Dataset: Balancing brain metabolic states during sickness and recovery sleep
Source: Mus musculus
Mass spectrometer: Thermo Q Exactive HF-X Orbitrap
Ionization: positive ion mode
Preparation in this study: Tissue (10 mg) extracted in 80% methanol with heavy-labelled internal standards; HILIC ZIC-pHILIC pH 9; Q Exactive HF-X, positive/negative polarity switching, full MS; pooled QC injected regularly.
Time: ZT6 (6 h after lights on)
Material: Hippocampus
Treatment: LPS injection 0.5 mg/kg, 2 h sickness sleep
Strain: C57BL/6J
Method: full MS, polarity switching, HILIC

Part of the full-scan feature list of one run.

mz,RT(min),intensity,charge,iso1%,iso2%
111.0552,25.73,7.3e5,-,-,-
206.1032,25.73,6.2e5,-,-,-
176.0928,25.73,5.9e5,-,-,-
130.0974,25.73,5.9e5,-,-,-
109.0760,25.73,5.4e5,-,-,-
177.1130,25.73,5.3e5,-,-,-
100.0505,25.73,5.2e5,-,-,-
148.0868,25.73,5.1e5,-,-,-
202.1083,25.73,4.9e5,-,-,-
209.1033,25.73,4.6e5,-,-,-
184.1079,25.73,4.5e5,-,-,-
129.0658,25.73,4.5e5,-,-,-
150.0662,25.73,4.2e5,-,-,-
143.0815,25.73,4.1e5,-,-,-
204.1236,25.73,3.4e5,-,-,-
192.1238,25.73,3.0e5,-,-,-
100.0392,25.73,3.0e5,-,-,-
104.0705,25.75,5.5e6,-,-,-
171.1127,25.75,4.8e6,-,-,-
194.0845,25.75,4.6e6,-,-,-
118.0862,25.75,3.3e6,-,-,-
239.1387,25.77,4.8e6,-,-,-
212.0987,25.77,3.4e5,-,-,-
118.0861,25.86,3.0e6,-,-,-
98.0712,25.92,1.2e6,-,-,-
73.0759,25.92,6.6e5,-,-,-
112.0868,25.96,6.8e5,-,-,-
85.0759,25.96,3.7e5,-,-,-
